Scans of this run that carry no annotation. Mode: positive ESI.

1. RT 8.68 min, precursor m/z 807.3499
peak_mz = [113.0574,135.0414,136.0456,247.0938,248.0988,359.1444,360.1483,361.1473,471.1954,472.1979,583.2505,584.2503,695.2985,696.3040,805.5204,807.3491]
RelativeIntensity = [63,325,38,1000,72,890,209,35,532,170,222,87,150,89,34,591]

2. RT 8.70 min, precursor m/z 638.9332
peak_mz = [117.0890,131.0684,157.1211,175.1321,233.1719,331.2121]
RelativeIntensity = [1000,688,274,413,326,326]

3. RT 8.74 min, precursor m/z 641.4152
peak_mz = [59.0498,108.0814,117.0523,117.0892,157.1233,175.1315,233.1746,389.2089,389.2520,447.2927,563.3341,612.4090,612.9162,621.3780,641.4119]
RelativeIntensity = [34,49,32,39,41,37,53,44,34,64,44,47,66,34,1000]

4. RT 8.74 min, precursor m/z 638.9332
peak_mz = [117.0925,175.1306,447.2461,447.2876]
RelativeIntensity = [1000,863,889,658]

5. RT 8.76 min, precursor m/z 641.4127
peak_mz = [171.0113,175.1311,331.1700,389.2133,641.4122]
RelativeIntensity = [53,70,61,51,1000]

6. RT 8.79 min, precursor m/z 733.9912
peak_mz = [103.0391,108.0862,117.0528,117.0925,157.1200,175.1301,233.1748,389.2469,447.2953]
RelativeIntensity = [379,413,375,396,357,1000,332,430,328]

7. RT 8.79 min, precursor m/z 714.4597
peak_mz = [87.0436,103.0365,117.0898,131.0686,157.1010,157.1231,175.1320,233.1731,447.2854,535.3035,709.4326,714.4598]
RelativeIntensity = [53,71,135,70,47,44,71,82,44,53,57,1000]

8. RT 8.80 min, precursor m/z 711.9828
peak_mz = [99.0792,103.0375,157.1021,157.1234,175.1313,186.1203,709.4393]
RelativeIntensity = [337,468,378,411,1000,415,398]

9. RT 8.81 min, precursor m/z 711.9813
peak_mz = [87.0411,103.0380,108.0847,115.0724,117.0896,175.1303,263.1469,389.2485,651.3873,709.4314]
RelativeIntensity = [231,265,248,200,1000,385,162,250,250,190]

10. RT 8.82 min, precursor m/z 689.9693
peak_mz = [103.0387,117.0874,157.1048,175.1322,291.2154,331.2056,433.2439,505.3120,679.4320]
RelativeIntensity = [529,785,597,1000,398,398,492,450,403]

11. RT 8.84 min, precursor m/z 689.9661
peak_mz = [81.0297,108.0858,117.0761,117.0902,157.1003,175.1297,186.1225,433.2332,433.2663,607.3631,666.4108]
RelativeIntensity = [575,764,443,741,569,1000,782,448,483,489,563]

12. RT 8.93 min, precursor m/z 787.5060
peak_mz = [87.0454,175.1283,177.1140,184.0728,206.1385,623.3778,681.3950,785.5061,787.5057]
RelativeIntensity = [83,55,72,75,73,75,67,105,1000]

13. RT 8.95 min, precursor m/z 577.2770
peak_mz = [504.2450,518.2689,575.4147,577.2757]
RelativeIntensity = [35,22,21,1000]

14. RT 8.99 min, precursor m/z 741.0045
peak_mz = [89.0585,99.0818,103.0363,115.0724,117.0887,157.1223,175.1309,233.1727,447.2885,519.2558,651.3835]
RelativeIntensity = [353,498,525,362,819,914,1000,430,348,434,362]

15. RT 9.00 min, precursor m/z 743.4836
peak_mz = [103.0377,117.0892,131.0688,172.1079,175.1308,291.2195,309.2738,519.2602,651.3852,709.4241,743.4772]
RelativeIntensity = [48,133,44,49,55,44,55,70,48,55,1000]

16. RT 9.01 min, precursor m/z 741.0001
peak_mz = [117.0894,147.0654,157.1225,175.1283,205.1022,233.1724,371.2389,477.2688,519.2626,593.3419,737.4808]
RelativeIntensity = [1000,494,671,753,620,823,532,525,563,588,570]

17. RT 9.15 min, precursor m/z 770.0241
peak_mz = [99.0791,117.0893,157.1218,175.1320,419.2379,447.2518,505.3263,651.3812,767.4629,768.4600]
RelativeIntensity = [576,727,715,1000,473,733,461,509,515,497]

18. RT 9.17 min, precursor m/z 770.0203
peak_mz = [99.0804,115.0745,117.0881,157.1195,175.1351,233.1682,433.2394,433.2745,535.3002,767.4875]
RelativeIntensity = [698,1000,429,976,590,863,410,371,883,385]

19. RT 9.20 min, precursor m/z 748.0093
peak_mz = [103.0366,117.0888,157.1206,175.1316,389.2491,433.2509,447.2896,723.4387]
RelativeIntensity = [257,1000,456,639,399,487,257,314]

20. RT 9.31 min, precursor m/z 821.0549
peak_mz = [99.0813,115.0724,117.0939,157.1221,159.1348,175.1302,233.1760]
RelativeIntensity = [610,732,775,824,476,1000,594]

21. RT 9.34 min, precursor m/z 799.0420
peak_mz = [103.0386,117.0885,175.1340,205.1056,263.1779,375.2346,447.2444,549.3192,621.3787,651.4223,797.5117]
RelativeIntensity = [552,794,1000,443,397,583,531,433,696,407,500]

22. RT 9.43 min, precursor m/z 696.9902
peak_mz = [115.0708,117.0900,157.1023,175.1321,233.1759,389.2488,429.2686,447.2847,505.3323,563.3696]
RelativeIntensity = [341,884,737,1000,504,392,401,789,414,474]

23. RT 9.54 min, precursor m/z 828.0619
peak_mz = [99.0793,115.0742,117.0893,157.1204,172.1057,175.1292,233.1725,563.3680,651.4257,666.4171,709.4406,771.4978,824.5401,825.0424]
RelativeIntensity = [455,1000,872,893,481,1000,610,422,524,438,481,449,647,578]

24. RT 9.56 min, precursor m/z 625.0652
peak_mz = [355.0667,477.9826,539.9997,558.0115,622.0221,623.0244,625.0649]
RelativeIntensity = [35,40,111,37,1000,194,31]

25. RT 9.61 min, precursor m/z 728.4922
peak_mz = [87.0429,115.0718,117.0905,133.0851,157.1021,157.1272,175.1313,186.1245,206.1381,233.1759,313.1908,331.2085,389.2457,390.2511,429.2802,447.2871,505.3284,563.3677,621.4120,679.4501,725.4633,726.7785,728.4907]
RelativeIntensity = [25,30,133,26,43,28,139,33,25,36,35,50,85,27,30,84,49,73,42,31,24,30,1000]

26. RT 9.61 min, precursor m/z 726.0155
peak_mz = [115.0734,117.0891,157.1025,157.1208,175.1320,204.1526,233.1743,389.2418,390.2413,447.2880,505.3331,563.3663,621.4114,679.4586,722.7784]
RelativeIntensity = [360,1000,268,449,810,213,769,310,232,798,491,440,429,378,200]

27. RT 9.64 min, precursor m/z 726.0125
peak_mz = [87.0432,97.0651,99.0801,108.0846,115.0736,117.0900,133.0822,157.1080,175.1327,186.1241,233.1705,244.1586,283.1776,313.1907,331.2038,349.2542,389.2461,447.2887,448.2952,505.3307,506.3355,549.3138,563.3643,564.3743,621.4125,679.4549,680.4578,723.1384]
RelativeIntensity = [178,175,346,213,277,1000,166,458,780,246,331,161,151,214,147,185,488,512,260,474,192,144,593,171,329,183,239,177]

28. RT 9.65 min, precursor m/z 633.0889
peak_mz = [81.0298,87.0431,108.0861,115.0739,117.0514,117.0897,133.0869,157.1212,175.1325,177.1129,184.8846,223.0613,355.0648,389.2117,419.2646,447.2560,449.2672,461.2780,463.2880,495.2797,505.3037,579.3344,619.3575,623.3868,629.7350,630.0825,630.4055,630.7332]
RelativeIntensity = [446,902,554,492,436,1000,564,621,621,615,436,687,513,687,456,682,580,538,436,462,492,441,554,462,508,431,687,421]

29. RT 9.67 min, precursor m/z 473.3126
peak_mz = [162.9050,173.0327,184.8880,249.0662,250.0712,305.1277,306.1306,307.1069,361.1895,362.1920,363.1872,417.2492,418.2509,471.3216]
RelativeIntensity = [35,44,34,217,64,480,133,30,1000,224,59,230,75,76]

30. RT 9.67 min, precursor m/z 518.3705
peak_mz = [249.0679,305.1281,306.1324,361.1908,362.1888,417.2492,418.2538,473.3154,474.3166,515.3453,516.3469]
RelativeIntensity = [74,308,66,1000,239,709,182,319,103,72,49]

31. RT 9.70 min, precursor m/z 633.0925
peak_mz = [87.0424,99.0779,103.0398,115.0731,117.0893,133.0830,166.0895,175.1322,233.1720,313.1908,349.1779,357.0608,389.2113,389.2449,431.2866,447.2528,447.2888,476.7894,477.2934,505.3344,565.0494,607.3719,629.7368,630.0743,630.4032,630.7299,631.0630,631.3950]
RelativeIntensity = [223,246,207,380,801,424,275,487,270,212,254,301,230,539,207,230,366,257,212,306,209,283,1000,858,592,207,204,257]

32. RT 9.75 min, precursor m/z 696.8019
peak_mz = [87.0417,99.0791,115.0729,117.0537,117.0901,133.0854,144.0755,157.1210,166.0848,175.1329,177.1098,349.1823,361.2166,363.1920,389.2127,421.1941,433.2664,447.2735,477.2924,505.3339,509.2793,541.3325,549.3412,563.3582,570.8514,644.4144,653.3770,693.4387]
RelativeIntensity = [924,407,691,382,993,1000,611,327,302,615,567,356,345,320,527,327,418,426,407,353,324,334,294,345,302,291,356,415]

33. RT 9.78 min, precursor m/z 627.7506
peak_mz = [87.0414,89.0598,99.0786,103.0377,117.0543,117.0915,175.1323,184.8861,223.0645,299.0591,317.1471,355.0651,381.2335,389.2403,410.2601,419.2292,447.2387,463.2543,468.2874,491.2754,504.3159,505.2968,549.3293,600.7314,621.3841,624.7345,625.0370]
RelativeIntensity = [711,532,942,750,814,846,750,519,769,494,500,1000,558,718,545,603,513,917,647,615,551,603,603,596,756,955,590]

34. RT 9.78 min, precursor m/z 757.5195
peak_mz = [99.0799,115.0761,117.0910,133.0833,157.0998,157.1182,175.1307,184.0725,186.1227,197.1134,233.1724,291.2181,313.1988,331.2047,389.2490,447.2883,448.2893,505.3309,545.3633,563.3793,564.3716,621.4203,622.4111,639.3889,679.4585,680.4600,737.4836,757.5132]
RelativeIntensity = [65,22,108,23,33,49,72,28,76,23,57,32,20,22,94,121,31,66,26,99,22,56,40,20,81,24,35,1000]

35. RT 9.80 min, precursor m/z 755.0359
peak_mz = [87.0414,99.0794,115.0742,117.0895,157.1065,157.1224,175.1324,186.1204,215.1427,233.1731,331.2038,389.2490,390.2514,447.2879,448.2966,505.3317,506.3297,563.3682,564.3793,619.3863,621.4122,622.4101,679.4654,698.1252,737.4918,751.4733,751.8198,752.4945]
RelativeIntensity = [251,415,293,1000,144,277,447,323,154,380,209,415,150,614,135,536,251,284,167,148,343,132,337,154,218,148,368,140]

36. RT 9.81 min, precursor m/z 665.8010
peak_mz = [89.0585,99.0787,103.0364,117.0907,133.0870,157.1213,172.1081,175.1319,187.1069,233.1755,284.8088,305.1566,424.2683,447.2464,447.2741,449.2624,468.2948,505.2975,507.2986,579.3710,607.3959,621.3999,623.3842,639.3881,651.4188,663.4252,663.7585,664.0901]
RelativeIntensity = [215,215,215,1000,260,350,217,580,245,326,247,227,221,245,296,208,245,238,217,238,281,262,197,208,202,637,650,406]

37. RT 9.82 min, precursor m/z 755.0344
peak_mz = [87.0432,99.0793,101.0943,115.0743,117.0897,133.0851,157.1030,157.1196,175.1315,186.1236,206.1397,233.1731,244.1642,291.2156,313.1996,371.2284,389.2466,445.2693,447.2908,505.3307,563.3688,564.3763,621.4108,622.4124,679.4570,698.4541,737.4948,751.8043]
RelativeIntensity = [314,318,196,284,980,234,340,402,927,349,169,456,210,165,175,186,723,176,951,1000,474,215,432,231,500,200,611,270]

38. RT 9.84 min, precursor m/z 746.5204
peak_mz = [87.0413,89.0576,99.0787,103.0381,108.0850,115.0728,117.0900,137.1042,157.0997,157.1197,175.1310,177.1154,184.0694,197.1120,233.1721,349.1825,389.2463,447.2858,454.2815,505.3280,561.3589,563.3699,621.4070,679.4542,692.7812,737.4904,741.4498,744.4609]
RelativeIntensity = [281,157,467,203,294,247,1000,249,151,197,725,216,146,146,302,186,382,299,157,635,170,380,176,155,250,213,220,223]

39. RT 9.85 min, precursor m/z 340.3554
peak_mz = [88.0725,340.3554]
RelativeIntensity = [138,1000]

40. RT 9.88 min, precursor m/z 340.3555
peak_mz = [88.0733,340.3538]
RelativeIntensity = [109,1000]

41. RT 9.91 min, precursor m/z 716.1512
peak_mz = [87.0420,89.0599,99.0787,115.0718,117.0902,133.0829,144.0724,157.1228,166.0869,175.1350,177.1132,233.1723,349.1782,396.2195,405.2437,421.2407,433.2532,483.2838,541.3395,563.3290,609.3745,623.4011,663.4370,683.4066,695.4401,711.4473,712.7812,713.1364]
RelativeIntensity = [580,345,612,513,1000,498,520,829,359,847,456,520,424,352,349,381,352,370,359,406,413,527,374,377,374,416,456,516]

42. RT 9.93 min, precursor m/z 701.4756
peak_mz = [73.0452,91.0558,99.0783,117.0892,133.0868,149.0439,167.0543,223.0616,224.0608,225.0417,281.0496,285.0070,286.0072,297.0807,299.0587,300.0580,355.0666,356.0672,357.0681,359.0251,360.0266,371.0978,372.0959,373.0745,429.0830,430.0889,698.4493,698.9521]
RelativeIntensity = [88,78,177,127,93,110,115,478,96,161,74,296,114,134,430,138,1000,220,149,470,148,312,99,89,244,104,184,96]

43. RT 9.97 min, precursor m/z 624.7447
peak_mz = [477.9849,540.0005,558.0127,622.0225,623.0251,624.7432]
RelativeIntensity = [34,83,33,1000,160,85]

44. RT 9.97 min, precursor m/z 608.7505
peak_mz = [87.0443,99.0779,108.0859,117.0891,157.1243,175.1316,177.1101,233.1694,351.7161,375.2295,389.2476,391.2308,402.2447,410.2511,419.2588,429.2755,433.2788,447.2871,449.2667,463.2871,475.2950,497.3162,505.3286,549.3535,563.3679,565.3469,605.4066]
RelativeIntensity = [465,412,506,727,273,394,385,335,347,397,491,238,306,321,268,288,291,1000,353,353,326,244,632,312,371,379,335]

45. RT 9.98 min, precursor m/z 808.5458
peak_mz = [117.0882,157.1200,175.1321,179.1138,186.1217,233.1740,331.2029,375.2307,389.2436,433.2715,447.2908,491.3089,505.3277,506.3336,549.3541,563.3751,564.3622,607.3981,621.4161,665.4368,666.4429,679.4505,723.4764,737.4930,781.5154,782.5193,805.5317,808.5460]
RelativeIntensity = [62,64,54,33,35,39,28,29,62,40,38,45,60,25,49,37,23,64,32,63,31,33,28,37,34,22,28,1000]

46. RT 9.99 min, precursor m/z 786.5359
peak_mz = [99.0792,115.0743,117.0897,157.1031,157.1201,175.1319,186.1225,197.1151,215.1455,233.1730,313.1890,331.2059,389.2479,447.2865,448.2905,449.2916,505.3272,506.3330,563.3691,564.3759,619.3995,621.4161,622.4105,679.4519,680.4581,732.1454,737.4959,786.5331]
RelativeIntensity = [35,34,69,44,27,75,22,16,18,44,26,39,72,109,19,17,89,29,75,24,18,99,22,80,20,21,51,1000]

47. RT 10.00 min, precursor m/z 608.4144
peak_mz = [89.0574,108.0851,115.0747,117.0876,157.1242,175.1321,177.1101,190.8989,233.1730,255.1541,313.1979,333.1816,375.2289,381.2321,389.2493,405.2391,433.2708,447.2853,449.2661,468.2896,505.3318,506.3293,507.3071,549.3547,562.3802,563.3669,565.3572,605.4007]
RelativeIntensity = [330,423,293,648,340,645,253,370,435,327,454,262,287,321,914,247,503,1000,531,352,321,330,290,271,278,426,401,432]

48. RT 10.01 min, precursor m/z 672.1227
peak_mz = [115.0761,117.0911,133.0849,157.1204,175.1332,177.1151,186.1236,191.1236,347.1988,361.2186,381.2354,389.2060,417.2559,424.7623,439.2737,468.3074,489.3124,579.3575,593.3800,609.3741,623.3771,637.4072,651.3959,667.4225,668.7647,669.1055,669.4344,669.7665]
RelativeIntensity = [580,780,1000,679,615,277,255,253,336,242,275,253,437,290,248,250,246,270,363,259,242,514,297,365,341,231,345,334]

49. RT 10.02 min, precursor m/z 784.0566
peak_mz = [87.0426,99.0796,108.0848,117.0906,157.1027,157.1202,175.1322,186.1233,215.1437,233.1737,244.1629,291.2127,313.1959,389.2475,447.2903,505.3322,563.3743,564.3744,621.4137,622.4189,679.4552,680.4525,737.4925,780.8414,781.1720,781.5114,781.8447,782.1736]
RelativeIntensity = [240,346,341,854,200,380,716,512,280,583,269,219,258,730,940,762,1000,248,597,313,403,204,317,722,995,724,426,223]

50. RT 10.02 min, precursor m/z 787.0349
peak_mz = [81.0302,87.0426,99.0799,115.0723,117.0895,157.1006,157.1206,175.1320,186.1223,233.1723,313.1937,331.2068,371.2355,389.2468,390.2475,447.2879,448.2935,505.3263,506.3395,563.3695,564.3759,621.4115,679.4537,680.4565,737.4919,738.4993,785.5223,787.0347]
RelativeIntensity = [21,28,27,21,83,51,40,65,67,52,41,29,24,95,20,112,27,102,26,87,35,75,98,24,43,26,90,1000]

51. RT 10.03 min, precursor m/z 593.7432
peak_mz = [87.0404,99.0796,117.0812,175.1290,233.1746,284.8144,310.3086,313.1985,380.2413,388.2432,389.2481,438.2811,446.2797,447.2836,463.2875,464.2865,503.3110,505.3297,525.3435,561.3632,563.3793,564.3746,579.3649,590.3807,590.7101,591.3728]
RelativeIntensity = [526,478,360,583,478,346,640,338,351,390,1000,417,570,781,504,351,447,465,368,408,693,509,579,338,404,886]

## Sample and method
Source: Rattus norvegicus
Acquired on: impact
Run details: material: cecal content; method: C18 reversed-phase UHPLC, positive mode, Bruker maXis Impact
Keywords: GNPS, Metabolomics
